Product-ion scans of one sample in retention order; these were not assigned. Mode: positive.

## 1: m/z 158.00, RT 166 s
158.0030 <24> / 148.0185 <26> / 139.0183 <41> / 125.0027 <999> / 121.0076 <12> / 111.0235 <14> / 106.9923 <275> / 102.0917 <13> / 97.0081 <503> / 78.9977 <148> / 60.9874 <11>

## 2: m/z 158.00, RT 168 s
158.0027 <24> / 148.0187 <36> / 139.0182 <45> / 130.0080 <14> / 125.0027 <999> / 121.0078 <13> / 120.0237 <12> / 111.0236 <14> / 106.9924 <298> / 102.0919 <16> / 97.0081 <492> / 78.9977 <137> / 60.9871 <15>

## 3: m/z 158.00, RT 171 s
158.0028 <28> / 148.0186 <26> / 139.0181 <47> / 130.0078 <13> / 125.0027 <999> / 121.0079 <14> / 120.0239 <11> / 111.0235 <16> / 106.9924 <300> / 102.0922 <14> / 97.0081 <488> / 78.9977 <161> / 60.9870 <14>

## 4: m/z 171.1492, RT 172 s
171.1492 <999> / 148.0181 <54> / 147.9648 <45> / 146.9611 <13> / 144.9662 <54> / 130.0081 <41> / 126.9556 <61> / 121.9505 <18> / 120.0238 <15> / 111.0809 <14> / 107.0858 <12> / 103.9399 <14> / 97.0080 <44> / 93.0704 <11> / 93.0580 <12> / 89.0715 <631> / 88.9529 <17> / 83.0862 <160> / 72.0451 <604> / 69.0708 <61> / 55.0551 <106> / 53.9398 <17>

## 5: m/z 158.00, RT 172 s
158.0028 <29> / 148.0185 <33> / 139.0182 <39> / 130.0078 <11> / 125.0027 <999> / 121.0078 <15> / 120.0239 <13> / 111.0236 <16> / 106.9924 <283> / 97.0081 <499> / 78.9977 <152> / 60.9874 <13>

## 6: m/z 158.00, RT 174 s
158.0029 <24> / 148.0186 <30> / 139.0182 <47> / 130.0080 <16> / 125.0027 <999> / 121.0079 <16> / 111.0236 <16> / 106.9924 <283> / 102.0920 <17> / 97.0081 <486> / 78.9977 <157> / 60.9871 <14>

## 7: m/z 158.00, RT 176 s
158.0033 <23> / 148.0185 <31> / 139.0182 <43> / 130.0080 <11> / 125.0027 <999> / 121.0079 <17> / 111.0237 <14> / 106.9924 <275> / 102.0918 <17> / 97.0081 <515> / 78.9977 <154> / 60.9872 <15>

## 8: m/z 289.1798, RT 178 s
289.1799 <999> / 271.1695 <650> / 253.1589 <215> / 243.1746 <87> / 235.1484 <89> / 225.1640 <194> / 191.1069 <148> / 187.1121 <96> / 173.0961 <218> / 169.1013 <146> / 145.1014 <194> / 143.0705 <94> / 135.0808 <205> / 133.1013 <110> / 131.0861 <185> / 125.0601 <95> / 117.0702 <101> / 93.0706 <114> / 91.0548 <269> / 79.0549 <114> / 69.0706 <102> / 67.0550 <110>

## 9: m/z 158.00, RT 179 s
158.0030 <23> / 148.0187 <32> / 139.0183 <34> / 130.0081 <12> / 125.0028 <999> / 121.0078 <16> / 120.0240 <10> / 111.0237 <16> / 106.9925 <273> / 102.0918 <10> / 97.0082 <470> / 78.9977 <138> / 60.9875 <11>

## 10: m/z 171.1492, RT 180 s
171.1493 <999> / 148.0187 <57> / 147.9648 <30> / 144.9662 <31> / 143.0858 <11> / 130.0082 <27> / 129.9521 <11> / 129.0699 <30> / 128.9507 <26> / 126.9556 <44> / 125.0964 <12> / 121.9505 <11> / 120.0240 <17> / 97.0081 <33> / 93.0579 <11> / 89.0716 <627> / 88.9532 <27> / 83.0862 <145> / 72.0452 <546> / 69.0706 <40> / 55.0551 <100> / 53.9398 <40>

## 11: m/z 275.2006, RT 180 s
275.2006 <999> / 257.1908 <89> / 239.1792 <54> / 173.1327 <76> / 161.1325 <95> / 159.1169 <74> / 147.1170 <103> / 145.1012 <76> / 135.1173 <27> / 133.1012 <173> / 131.0854 <85> / 121.1015 <65> / 119.0859 <149> / 117.0702 <57> / 107.0859 <87> / 105.0703 <156> / 95.0861 <117> / 93.0705 <120> / 91.0548 <221> / 81.0706 <120> / 79.0551 <117> / 67.0550 <122>

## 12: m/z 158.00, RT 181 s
158.0030 <31> / 148.0183 <32> / 139.0182 <44> / 130.0083 <13> / 125.0028 <999> / 121.0078 <11> / 120.0237 <10> / 111.0239 <17> / 106.9924 <272> / 102.0918 <11> / 97.0081 <456> / 78.9977 <155> / 60.9871 <15>

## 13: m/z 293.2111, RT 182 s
293.2111 <699> / 275.2007 <999> / 257.1904 <236> / 239.1790 <168> / 173.1328 <188> / 163.1118 <372> / 145.1012 <334> / 143.0705 <322> / 137.0962 <217> / 135.1170 <746> / 133.1012 <227> / 121.1014 <440> / 119.0858 <316> / 107.0861 <336> / 105.0703 <328> / 95.0861 <536> / 93.0705 <703> / 91.0548 <426> / 81.0706 <668> / 79.0549 <638> / 69.0707 <599> / 67.0551 <691>

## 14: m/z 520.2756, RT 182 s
520.2753 <83> / 502.2649 <492> / 406.2079 <177> / 388.1966 <208> / 370.1867 <19> / 292.1377 <126> / 274.1287 <155> / 243.1239 <14> / 225.1121 <15> / 146.0814 <40> / 129.0551 <61> / 128.0709 <234> / 111.0445 <534> / 100.0762 <999> / 93.0342 <21> / 83.0499 <183> / 81.0343 <108> / 72.0816 <291> / 69.0343 <123> / 67.0551 <31> / 65.0394 <16> / 55.0551 <146>

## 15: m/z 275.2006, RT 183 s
275.2008 <999> / 257.1902 <111> / 239.1801 <68> / 173.1326 <127> / 161.1328 <89> / 159.1168 <75> / 147.1169 <119> / 145.1013 <85> / 133.1014 <138> / 131.0856 <104> / 119.0858 <157> / 117.0701 <43> / 107.0859 <53> / 105.0703 <165> / 95.0861 <120> / 93.0705 <121> / 91.0549 <222> / 81.0705 <105> / 79.0550 <102> / 69.0706 <69> / 67.0551 <131> / 55.0549 <50>

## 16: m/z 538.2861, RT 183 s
538.2850 <38> / 520.2742 <122> / 502.2649 <493> / 406.2070 <147> / 388.1971 <104> / 370.1859 <14> / 292.1404 <44> / 274.1284 <141> / 261.1325 <21> / 165.0761 <79> / 147.0652 <37> / 146.0815 <27> / 129.0548 <45> / 128.0709 <303> / 111.0445 <294> / 100.0762 <999> / 85.0291 <27> / 83.0498 <93> / 81.0342 <41> / 72.0816 <271> / 69.0343 <111> / 55.0551 <106>

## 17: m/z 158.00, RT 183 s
158.0032 <25> / 148.0185 <27> / 139.0184 <40> / 130.0081 <13> / 125.0028 <999> / 120.0239 <13> / 111.0236 <13> / 106.9924 <278> / 102.0916 <12> / 97.0081 <480> / 78.9977 <153> / 60.9873 <16>

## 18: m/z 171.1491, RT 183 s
171.1492 <999> / 148.0180 <61> / 147.9646 <31> / 146.9608 <12> / 144.9663 <56> / 143.0858 <12> / 130.0080 <30> / 129.9526 <12> / 129.0702 <11> / 128.9512 <13> / 126.9557 <39> / 125.0962 <11> / 120.0240 <17> / 107.0857 <13> / 97.0081 <51> / 89.0715 <579> / 88.9530 <30> / 83.0862 <156> / 72.0451 <579> / 69.0705 <34> / 55.0551 <108> / 53.9398 <32>

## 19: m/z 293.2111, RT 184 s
293.2112 <999> / 275.2010 <946> / 257.1895 <207> / 173.1326 <180> / 163.1116 <299> / 159.1169 <185> / 145.1011 <347> / 143.0704 <216> / 135.1171 <752> / 133.1013 <242> / 121.1016 <437> / 119.0860 <263> / 109.1015 <175> / 107.0858 <282> / 105.0703 <313> / 95.0861 <603> / 93.0705 <743> / 91.0547 <427> / 81.0706 <650> / 79.0549 <521> / 69.0706 <546> / 67.0550 <653>

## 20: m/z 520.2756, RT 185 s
520.2737 <68> / 502.2646 <456> / 462.5255 <13> / 406.2073 <208> / 388.1966 <189> / 292.1380 <140> / 274.1292 <119> / 257.9462 <13> / 160.8340 <15> / 147.0649 <21> / 146.0816 <26> / 129.0546 <48> / 128.0709 <216> / 111.0445 <437> / 100.0762 <999> / 83.0498 <122> / 81.0342 <55> / 72.0815 <286> / 69.0705 <15> / 69.0342 <79> / 55.0551 <148> / 51.0263 <12>

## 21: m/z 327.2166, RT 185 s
309.2065 <150> / 291.1957 <330> / 273.1848 <999> / 263.2007 <332> / 255.1750 <167> / 245.1900 <69> / 161.0961 <146> / 137.0967 <60> / 135.1170 <65> / 133.1013 <64> / 131.0855 <125> / 121.1018 <246> / 119.0861 <117> / 117.0703 <117> / 107.0861 <161> / 105.0702 <73> / 95.0858 <69> / 93.0705 <140> / 91.0548 <143> / 81.0706 <147> / 79.0549 <203> / 67.0551 <158>

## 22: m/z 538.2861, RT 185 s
538.2854 <20> / 520.2750 <160> / 502.2651 <558> / 406.2072 <162> / 388.1964 <81> / 292.1392 <61> / 274.1286 <170> / 261.1319 <15> / 165.0759 <75> / 147.0652 <35> / 146.0811 <19> / 129.0549 <58> / 128.0708 <319> / 111.0445 <265> / 100.0762 <999> / 93.0341 <11> / 85.0289 <18> / 83.0498 <130> / 81.0341 <41> / 72.0816 <275> / 69.0343 <97> / 55.0552 <106>

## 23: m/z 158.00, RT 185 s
158.0027 <25> / 148.0186 <27> / 139.0183 <34> / 130.0079 <14> / 125.0028 <999> / 121.0078 <17> / 111.0234 <16> / 106.9924 <282> / 102.0920 <16> / 97.0081 <499> / 78.9977 <147>

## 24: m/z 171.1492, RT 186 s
171.1492 <999> / 148.0189 <76> / 144.9661 <42> / 130.0081 <29> / 129.9522 <11> / 129.0699 <11> / 128.9509 <31> / 126.9558 <49> / 120.0236 <15> / 111.0812 <11> / 107.0858 <14> / 103.9401 <16> / 97.0084 <52> / 94.0609 <10> / 89.0715 <592> / 88.9527 <15> / 83.0863 <145> / 72.0451 <548> / 70.9424 <11> / 69.0705 <34> / 55.0551 <100> / 53.9398 <29>

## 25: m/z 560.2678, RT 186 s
560.2684 <999> / 557.5191 <19> / 428.1924 <88> / 415.1952 <105> / 316.9930 <16> / 285.1294 <149> / 228.0557 <17> / 191.8405 <17> / 168.0638 <23> / 90.0676 <15> / 72.0817 <25>

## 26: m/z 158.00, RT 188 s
158.0032 <28> / 148.0186 <30> / 139.0182 <46> / 130.0079 <16> / 125.0028 <999> / 121.0077 <15> / 120.0238 <10> / 111.0233 <14> / 106.9924 <288> / 102.0920 <13> / 97.0082 <494> / 78.9977 <159> / 60.9872 <17>

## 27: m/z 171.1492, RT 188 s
171.1493 <999> / 148.0186 <64> / 147.9652 <14> / 144.9660 <46> / 130.0083 <16> / 129.9536 <15> / 128.9508 <13> / 126.9557 <49> / 121.9504 <16> / 120.0240 <27> / 103.9396 <9> / 97.1013 <10> / 97.0651 <9> / 97.0083 <46> / 93.0701 <9> / 89.0716 <593> / 88.9529 <25> / 83.0863 <134> / 72.0452 <585> / 69.0706 <62> / 55.0552 <95> / 53.9399 <36>

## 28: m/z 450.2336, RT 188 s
450.2334 <381> / 447.1021 <16> / 433.2074 <999> / 389.1812 <85> / 333.8748 <13> / 306.0848 <13> / 217.1082 <126> / 173.0813 <176> / 155.0704 <835> / 129.0551 <32> / 127.0757 <74> / 113.0600 <93> / 111.0445 <262> / 101.0606 <46> / 99.0445 <15> / 89.0241 <16> / 83.0499 <259> / 73.0291 <20> / 69.0343 <18> / 67.0937 <59> / 55.0551 <146>

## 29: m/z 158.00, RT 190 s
158.0029 <27> / 148.0187 <28> / 139.0184 <39> / 130.0081 <13> / 125.0028 <999> / 120.0238 <13> / 111.0236 <16> / 106.9924 <256> / 102.0918 <14> / 97.0082 <496> / 78.9978 <149> / 60.9872 <14>

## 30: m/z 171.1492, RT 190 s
171.1493 <999> / 148.0186 <75> / 147.9642 <10> / 146.9620 <10> / 144.9659 <40> / 130.0080 <17> / 129.9537 <11> / 128.9511 <25> / 126.9555 <46> / 121.9503 <27> / 120.0240 <13> / 111.0808 <11> / 107.0862 <12> / 103.9403 <14> / 97.0081 <50> / 89.0716 <627> / 88.9530 <38> / 83.0862 <155> / 72.0452 <606> / 69.0706 <43> / 55.0551 <117> / 53.9399 <33>

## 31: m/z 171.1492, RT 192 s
171.1493 <999> / 153.1275 <14> / 148.0184 <83> / 147.9640 <15> / 144.9659 <68> / 130.0083 <44> / 128.9508 <13> / 126.9556 <48> / 125.0962 <14> / 121.9504 <17> / 120.0235 <17> / 97.1014 <12> / 97.0080 <55> / 93.0577 <16> / 89.0715 <660> / 88.9530 <16> / 83.0862 <150> / 72.0451 <605> / 69.0706 <48> / 57.0706 <13> / 55.0551 <127> / 53.9398 <30>

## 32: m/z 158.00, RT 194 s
158.0027 <29> / 148.0185 <31> / 139.0182 <42> / 130.0079 <14> / 125.0027 <999> / 121.0076 <13> / 120.0236 <12> / 111.0237 <12> / 106.9923 <293> / 102.0919 <12> / 97.0081 <496> / 78.9977 <147> / 60.9871 <17>

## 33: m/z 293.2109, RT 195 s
293.2115 <396> / 275.2004 <933> / 257.1903 <267> / 229.1956 <192> / 177.1278 <79> / 173.1331 <161> / 161.0814 <74> / 145.1016 <74> / 143.0703 <273> / 135.1169 <999> / 131.0863 <141> / 119.0865 <68> / 107.0861 <187> / 105.0705 <165> / 97.0652 <73> / 95.0862 <178> / 93.0704 <709> / 91.0550 <211> / 81.0707 <218> / 79.0550 <395> / 69.0707 <440> / 67.0551 <79>

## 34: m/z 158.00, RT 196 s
158.0029 <23> / 148.0185 <30> / 139.0183 <38> / 130.0080 <11> / 125.0027 <999> / 121.0079 <11> / 120.0237 <10> / 111.0236 <14> / 106.9924 <265> / 102.0917 <27> / 97.0081 <467> / 78.9977 <150> / 60.9871 <13>

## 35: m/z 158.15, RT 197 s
148.0185 <36> / 139.0182 <42> / 130.0080 <17> / 125.0028 <999> / 121.0078 <12> / 111.0236 <12> / 106.9924 <294> / 102.0918 <206> / 97.0081 <491> / 78.9977 <148> / 60.9873 <12> / 57.0707 <59>

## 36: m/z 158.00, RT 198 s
158.0030 <30> / 148.0182 <30> / 139.0183 <37> / 130.0082 <11> / 125.0028 <999> / 121.0078 <11> / 120.0239 <13> / 116.1075 <11> / 111.0238 <13> / 106.9924 <286> / 102.0919 <353> / 97.0081 <514> / 78.9977 <169> / 60.9873 <18> / 57.0708 <109>

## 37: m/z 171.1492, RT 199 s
171.1493 <999> / 153.1275 <12> / 148.0186 <62> / 147.9649 <13> / 144.9665 <40> / 130.0081 <37> / 129.9537 <8> / 128.9515 <12> / 126.9555 <51> / 121.9506 <12> / 120.0240 <16> / 103.9399 <13> / 97.0080 <28> / 94.0609 <11> / 93.0583 <9> / 89.0715 <569> / 88.9530 <14> / 83.0862 <134> / 72.0452 <592> / 69.0705 <45> / 55.0552 <114> / 53.9397 <10>

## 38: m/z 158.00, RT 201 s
158.0031 <27> / 148.0186 <29> / 139.0181 <43> / 130.0081 <17> / 125.0027 <999> / 121.0076 <13> / 120.0239 <11> / 111.0234 <18> / 106.9924 <281> / 102.0918 <125> / 97.0081 <495> / 78.9977 <147> / 60.9874 <13> / 57.0708 <45>

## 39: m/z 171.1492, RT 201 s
171.1493 <999> / 148.0185 <82> / 147.9621 <13> / 144.9658 <57> / 130.0080 <32> / 129.9521 <10> / 128.9509 <10> / 126.9557 <63> / 120.0237 <31> / 107.0858 <14> / 97.1015 <10> / 97.0652 <11> / 97.0080 <62> / 94.0611 <10> / 89.0716 <599> / 88.9529 <11> / 83.0862 <156> / 78.9976 <9> / 72.0451 <585> / 69.0706 <60> / 55.0551 <109> / 53.9398 <14>

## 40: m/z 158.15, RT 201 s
148.0185 <35> / 139.0183 <39> / 130.0080 <14> / 125.0028 <999> / 121.0080 <18> / 111.0236 <10> / 106.9924 <261> / 102.0918 <108> / 97.0081 <476> / 95.0496 <13> / 78.9977 <148> / 60.9875 <11> / 57.0708 <32>

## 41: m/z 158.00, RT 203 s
158.0032 <26> / 148.0186 <32> / 139.0183 <43> / 130.0080 <14> / 125.0028 <999> / 121.0083 <15> / 120.0240 <10> / 111.0237 <14> / 106.9924 <296> / 102.0919 <63> / 97.0082 <509> / 95.0496 <11> / 78.9977 <149> / 60.9874 <12> / 57.0707 <25>

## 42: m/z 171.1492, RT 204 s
171.1493 <999> / 148.0185 <57> / 147.9634 <14> / 146.9617 <9> / 144.9660 <37> / 130.0081 <29> / 128.9509 <12> / 126.9556 <54> / 125.0963 <9> / 121.9504 <8> / 120.0238 <14> / 97.0082 <66> / 93.0581 <9> / 89.0716 <576> / 88.9532 <16> / 83.0863 <155> / 72.0452 <600> / 70.9425 <9> / 69.0708 <48> / 57.0707 <10> / 55.0552 <102> / 53.9398 <29>

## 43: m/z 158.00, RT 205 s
158.0028 <24> / 148.0188 <39> / 139.0183 <41> / 130.0078 <15> / 125.0028 <999> / 121.0078 <11> / 120.0237 <14> / 111.0236 <13> / 106.9924 <291> / 102.0919 <54> / 97.0082 <482> / 78.9977 <152> / 60.9872 <17> / 57.0708 <19>

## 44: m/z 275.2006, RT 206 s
275.2007 <999> / 257.1903 <63> / 239.1792 <26> / 173.1321 <44> / 161.1328 <96> / 159.1171 <146> / 147.1170 <154> / 145.1014 <73> / 133.1013 <80> / 131.0857 <71> / 119.0858 <190> / 117.0701 <52> / 107.0859 <44> / 105.0703 <231> / 95.0859 <26> / 93.0703 <72> / 91.0549 <223> / 81.0705 <65> / 79.0548 <66> / 69.0706 <81> / 67.0551 <90> / 55.0550 <56>

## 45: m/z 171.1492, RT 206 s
171.1492 <999> / 153.0908 <8> / 148.0183 <59> / 147.9643 <11> / 146.9619 <9> / 144.9663 <47> / 135.1168 <9> / 130.0081 <31> / 129.9517 <11> / 128.9509 <11> / 126.9553 <39> / 120.0237 <14> / 97.0081 <56> / 94.0610 <11> / 93.0581 <11> / 89.0716 <592> / 88.9529 <25> / 83.0862 <138> / 72.0452 <505> / 69.0706 <38> / 55.0551 <88> / 53.9399 <14>

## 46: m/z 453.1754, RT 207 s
453.1757 <999> / 409.1499 <88> / 349.9968 <20> / 281.1028 <90> / 255.0864 <39> / 237.0759 <104> / 225.7876 <25> / 193.0497 <331> / 155.0703 <372> / 149.0236 <498> / 129.0548 <25> / 121.0286 <25> / 113.0601 <24> / 111.0442 <37> / 83.0497 <138> / 65.0394 <23> / 63.0000 <20> / 55.0550 <42>

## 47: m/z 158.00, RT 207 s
158.0030 <27> / 148.0185 <30> / 139.0181 <40> / 130.0080 <14> / 125.0028 <999> / 121.0078 <12> / 111.0238 <14> / 106.9924 <264> / 102.0918 <47> / 97.0081 <480> / 78.9977 <158> / 60.9874 <12> / 57.0708 <16>

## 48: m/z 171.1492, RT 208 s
171.1494 <999> / 148.0186 <87> / 147.9639 <14> / 146.9611 <13> / 144.9662 <36> / 130.0083 <17> / 129.9529 <14> / 126.9556 <41> / 121.9496 <10> / 120.0240 <16> / 109.1015 <9> / 107.0854 <9> / 97.0081 <76> / 94.0611 <10> / 93.0583 <10> / 89.0716 <587> / 88.9529 <14> / 83.0862 <160> / 72.0452 <650> / 69.0706 <36> / 55.0551 <120> / 53.9398 <32>

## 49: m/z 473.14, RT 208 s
473.1446 <999> / 429.1184 <260> / 385.0922 <251> / 359.0758 <67> / 341.0658 <97> / 324.0765 <12> / 193.0495 <264> / 175.0394 <45> / 149.0235 <781> / 139.0393 <20> / 133.0288 <18> / 131.0502 <11> / 121.0287 <88> / 118.0734 <9> / 65.0393 <58>

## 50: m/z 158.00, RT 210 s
158.0029 <23> / 148.0186 <32> / 139.0182 <41> / 130.0079 <14> / 125.0028 <999> / 121.0078 <15> / 120.0240 <11> / 111.0236 <18> / 106.9924 <296> / 102.0920 <30> / 97.0081 <475> / 78.9977 <151> / 60.9872 <14> / 57.0708 <13>

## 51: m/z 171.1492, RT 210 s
171.1493 <999> / 148.0188 <55> / 147.9644 <15> / 146.9610 <10> / 144.9664 <46> / 130.0082 <14> / 129.9513 <14> / 128.9513 <14> / 126.9555 <45> / 121.9503 <12> / 120.0238 <17> / 103.9399 <11> / 97.0080 <62> / 93.0581 <23> / 89.0716 <604> / 88.9530 <16> / 83.0862 <154> / 72.0452 <638> / 70.9425 <10> / 69.0707 <64> / 55.0551 <131> / 53.9399 <31>

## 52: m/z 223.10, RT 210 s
209.0117 <148> / 207.0317 <46> / 177.0547 <313> / 149.0235 <999> / 121.0287 <54> / 91.0580 <68> / 73.0477 <48>

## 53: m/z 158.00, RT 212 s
158.0028 <27> / 148.0187 <34> / 139.0182 <34> / 130.0081 <13> / 125.0028 <999> / 121.0077 <15> / 120.0237 <11> / 111.0238 <19> / 106.9924 <286> / 102.0917 <33> / 97.0081 <495> / 78.9977 <150> / 60.9872 <16>

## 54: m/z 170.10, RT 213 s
170.0965 <999> / 160.9770 <7> / 153.0699 <10> / 148.9766 <9> / 146.9803 <68> / 146.9614 <416> / 130.9670 <7> / 128.9714 <31> / 128.9510 <490> / 123.9660 <8> / 114.9718 <34> / 113.9640 <11> / 93.0578 <200> / 92.0501 <125> / 90.9481 <6> / 88.9690 <83> / 87.9451 <13> / 70.9585 <12> / 69.9348 <6> / 66.9336 <6> / 65.0395 <8> / 55.9353 <113>

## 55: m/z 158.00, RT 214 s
158.0030 <26> / 148.0186 <32> / 139.0182 <42> / 130.0083 <20> / 125.0028 <999> / 121.0082 <18> / 120.0239 <13> / 111.0237 <13> / 106.9924 <268> / 102.0918 <37> / 97.0082 <483> / 78.9978 <132> / 60.9872 <15>

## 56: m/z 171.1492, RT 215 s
171.1493 <999> / 148.0186 <59> / 146.9619 <9> / 144.9662 <30> / 130.0081 <29> / 129.9526 <11> / 128.9511 <9> / 126.9558 <50> / 121.9505 <9> / 120.0241 <13> / 107.0859 <10> / 103.9395 <9> / 97.0081 <68> / 89.0716 <561> / 88.9531 <15> / 83.0863 <111> / 78.9978 <10> / 72.0452 <543> / 69.0707 <50> / 67.0883 <16> / 55.0551 <101> / 53.9400 <13>

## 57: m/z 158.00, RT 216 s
158.0031 <24> / 148.0186 <40> / 139.0183 <38> / 130.0082 <19> / 125.0028 <999> / 121.0080 <11> / 120.0240 <11> / 111.0237 <13> / 106.9924 <286> / 102.0918 <23> / 97.0082 <514> / 84.0897 <10> / 78.9977 <140> / 60.9871 <14>

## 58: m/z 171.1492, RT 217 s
171.1494 <999> / 148.0185 <57> / 146.9619 <14> / 144.9665 <36> / 130.0080 <16> / 129.0699 <10> / 126.9559 <31> / 121.9504 <13> / 120.0241 <14> / 97.0654 <9> / 97.0083 <48> / 94.0614 <8> / 93.0581 <14> / 89.0716 <609> / 88.9532 <25> / 83.0863 <149> / 72.0452 <591> / 69.0708 <51> / 66.0046 <45> / 57.0707 <11> / 55.0551 <94> / 53.9400 <16>

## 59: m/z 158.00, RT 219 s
158.0031 <27> / 148.0187 <31> / 139.0182 <41> / 130.0077 <14> / 125.0028 <999> / 121.0079 <11> / 120.0237 <14> / 111.0236 <13> / 106.9924 <279> / 102.0919 <30> / 97.0081 <487> / 78.9977 <152>

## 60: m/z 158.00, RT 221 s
158.0033 <25> / 148.0187 <36> / 139.0184 <41> / 130.0083 <12> / 125.0028 <999> / 121.0079 <13> / 120.0241 <12> / 111.0238 <12> / 106.9924 <287> / 102.0920 <30> / 97.0082 <494> / 78.9977 <155> / 60.9874 <14>

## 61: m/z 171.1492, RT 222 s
171.1494 <999> / 148.0187 <74> / 147.9648 <10> / 144.9663 <38> / 135.1175 <9> / 130.0081 <30> / 129.9525 <10> / 126.9557 <37> / 120.0238 <26> / 107.0854 <10> / 97.0082 <62> / 94.0611 <14> / 93.0579 <11> / 89.0716 <589> / 88.9531 <25> / 83.0863 <163> / 72.0452 <558> / 69.0706 <41> / 67.0868 <13> / 57.0705 <9> / 55.0552 <106> / 53.9399 <11>

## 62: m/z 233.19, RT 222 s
233.1901 <999> / 215.1796 <266> / 205.1951 <52> / 161.1325 <114> / 149.0962 <268> / 135.1169 <110> / 133.1016 <109> / 131.0852 <47> / 121.1013 <133> / 119.0857 <67> / 109.1016 <55> / 107.0862 <69> / 105.0702 <56> / 97.1017 <57> / 95.0860 <110> / 93.0704 <104> / 91.0549 <48> / 81.0706 <108> / 79.0549 <100> / 69.0706 <67> / 67.0552 <97> / 55.0551 <125>

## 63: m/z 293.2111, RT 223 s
293.2109 <364> / 275.2007 <999> / 257.1900 <296> / 239.1795 <288> / 173.1328 <321> / 161.0813 <135> / 159.1163 <155> / 143.0703 <341> / 135.1170 <834> / 133.1013 <424> / 131.0856 <146> / 119.0859 <267> / 107.0859 <282> / 105.0703 <388> / 97.0652 <132> / 95.0861 <249> / 93.0704 <569> / 91.0548 <370> / 81.0706 <267> / 79.0549 <424> / 69.0706 <357> / 67.0550 <273>

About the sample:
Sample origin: Cladosporium cladosporioides
Mass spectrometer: Q Exactive Plus
Preparation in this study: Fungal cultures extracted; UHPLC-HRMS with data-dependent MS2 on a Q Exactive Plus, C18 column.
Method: UHPLC-HRMS ddMS2 C18 Q Exactive Plus
Project: environmental fungi dataset 01
